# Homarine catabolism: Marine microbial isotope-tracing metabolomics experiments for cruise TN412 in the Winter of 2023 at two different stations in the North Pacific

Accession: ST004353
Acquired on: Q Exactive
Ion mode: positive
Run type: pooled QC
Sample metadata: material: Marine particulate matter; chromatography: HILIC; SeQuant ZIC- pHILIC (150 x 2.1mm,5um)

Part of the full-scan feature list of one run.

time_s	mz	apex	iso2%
432	113.082	3.2e4	-
432	99.092	3.2e4	-
433	101.071	2.3e5	-
433	97.076	2.0e5	-
433	140.082	1.9e5	-
433	84.056	1.8e5	-
433	102.067	1.0e5	-
433	151.098	8.5e4	-
433	99.067	8.2e4	-
433	154.097	7.9e4	-
433	136.087	7.7e4	-
433	149.082	6.7e4	-
433	128.082	6.5e4	-
433	138.066	6.4e4	-
433	141.077	6.4e4	-
433	155.093	6.3e4	-
433	164.093	6.2e4	-
433	156.077	6.0e4	-
433	181.108	6.0e4	-
433	114.066	5.9e4	-
433	167.093	5.7e4	-
433	108.056	5.5e4	-
433	109.076	5.4e4	-
433	100.051	5.3e4	-
433	169.108	5.2e4	-
433	194.104	5.0e4	-
433	220.119	4.8e4	-
433	139.098	4.6e4	-
433	172.097	3.8e4	-
433	130.098	3.2e4	-
433	158.092	3.1e4	-
433	95.061	2.2e5	-
433	122.071	1.8e5	-
433	138.043	1.6e5	-
433	123.067	1.2e5	-
433	126.066	1.0e5	-
433	179.093	6.9e4	-
433	165.077	6.9e4	-
433	193.108	5.2e4	-
433	170.092	5.0e4	-
433	102.034	4.0e4	-
433	178.109	3.7e4	-
433	131.082	3.5e4	-
433	144.076	3.4e4	-
433	148.087	3.1e4	-
433	168.113	3.0e4	-
434	166.098	7.0e4	-
434	116.082	3.8e4	-
434	126.103	3.4e4	-
434	123.055	3.4e4	-
435	81.045	1.1e5	-
435	89.071	6.5e4	-
435	153.077	4.4e4	-
435	72.045	3.2e4	-
438	228.098	1.5e5	-
439	250.080	1.1e5	-
439	210.058	3.4e4	-
439	113.048	3.0e4	-
440	113.109	1.7e5	-
440	143.082	3.9e4	-
440	96.056	3.5e4	-
440	85.040	3.1e4	-
440	257.150	3.0e4	-
441	570.846	5.5e4	-
442	212.139	1.1e5	-
442	486.839	4.0e4	-
442	98.985	3.5e4	-
442	168.150	3.3e4	-
442	250.051	3.3e4	-
443	110.072	2.3e5	-
443	113.071	1.3e5	-
443	152.082	7.1e4	-
443	84.064	4.3e4	-
443	176.093	4.1e4	-
443	112.420	4.1e4	-
443	115.087	3.8e4	-
443	217.119	3.8e4	-
443	181.108	3.7e4	-
443	138.102	3.5e4	-
443	129.066	3.4e4	-
443	202.108	3.3e4	-
443	128.071	3.0e4	-
444	101.071	2.3e5	-
444	137.082	1.5e5	-
444	196.108	1.2e5	-
444	163.098	6.7e4	-
444	151.116	4.8e4	-
444	134.071	3.5e4	-
444	141.066	3.0e4	-
447	257.267	3.2e4	-
448	148.097	4.3e4	-
449	285.144	2.5e5	-
449	207.170	1.0e5	-
450	206.046	5.2e4	-
450	133.099	4.7e4	-
450	382.082	3.4e4	-
450	60.058	3.2e4	-
451	401.125	2.0e5	-
451	384.109	1.4e5	-
451	77.073	1.1e5	-
451	326.056	9.0e4	-
451	437.161	7.7e4	-
451	115.123	6.4e4	-
451	143.118	3.5e4	-
452	149.117	5.4e4	-
452	191.139	5.2e4	-
452	171.138	3.4e4	-
454	105.045	4.8e4	-
456	86.097	2.6e5	-
456	95.044	3.5e4	-
456	199.180	3.5e4	-
457	102.067	1.1e5	-
457	114.066	6.2e4	-
457	129.066	4.3e4	-
457	103.051	3.8e4	-
457	144.076	3.6e4	-
457	130.061	3.1e4	-
457	99.092	3.0e4	-
458	123.067	6.8e4	-
458	111.092	5.9e4	-
458	156.077	3.7e4	-
458	141.077	3.6e4	-
458	552.810	3.6e4	-
458	167.093	3.4e4	-
458	96.056	3.1e4	-
458	216.058	3.0e4	-
458	202.108	3.0e4	-
458	164.093	4.4e4	-
458	175.098	3.6e4	-
458	176.093	3.3e4	-
458	148.087	3.1e4	-
459	134.033	2.5e5	-
459	113.109	1.5e5	-
459	105.045	3.2e4	-
460	113.048	9.1e4	-
462	329.280	4.8e4	-
462	166.050	3.2e4	-
463	160.097	1.8e5	-
463	114.128	3.9e4	-
463	112.062	3.0e4	-
464	191.111	3.5e4	-
464	192.102	3.0e4	-
465	106.087	1.9e5	-
465	257.267	3.0e4	-
466	152.071	2.8e5	-
466	204.049	3.5e4	-
467	86.061	2.1e5	-
468	130.086	1.1e5	-
469	360.323	5.4e4	-
469	119.083	4.9e4	-
471	140.082	1.8e5	-
471	173.128	1.8e5	-
471	137.082	1.5e5	-
471	123.067	7.1e4	-
471	100.040	6.5e4	-
471	99.067	6.4e4	-
471	174.112	6.1e4	-
471	100.051	5.2e4	-
471	236.113	4.9e4	-
471	259.147	4.6e4	-
471	139.098	4.5e4	-
471	154.097	4.4e4	-
471	98.060	4.1e4	-
471	195.088	4.0e4	-
471	60.058	3.9e4	-
471	158.081	3.8e4	-
471	96.958	3.7e4	-
471	358.918	3.7e4	-
471	154.072	3.6e4	-
471	215.088	3.5e4	-
471	508.847	3.3e4	-
471	95.019	3.2e4	-
471	250.051	3.0e4	-
471	102.055	3.0e4	-
472	189.123	1.6e5	-
472	204.044	6.8e4	-
472	111.039	3.2e4	-
472	217.107	3.1e4	-
472	292.876	2.9e4	-
472	130.050	7.7e4	-
472	141.113	3.6e4	-
472	402.016	3.0e4	-
473	166.064	5.7e4	-
473	94.546	4.0e4	-
473	99.075	3.4e4	-
474	113.109	1.4e5	-
474	252.025	5.0e4	-
474	162.929	3.5e4	-
475	84.064	4.6e4	-
475	161.092	4.5e4	-
475	139.050	4.2e4	-
475	111.806	4.0e4	-
476	86.061	2.2e5	-
477	113.109	1.6e5	-
478	192.123	8.8e4	-
478	100.112	8.1e4	-
480	117.755	2.3e5	-
480	173.042	1.3e5	-
480	118.182	1.1e5	-
480	400.244	9.0e4	-
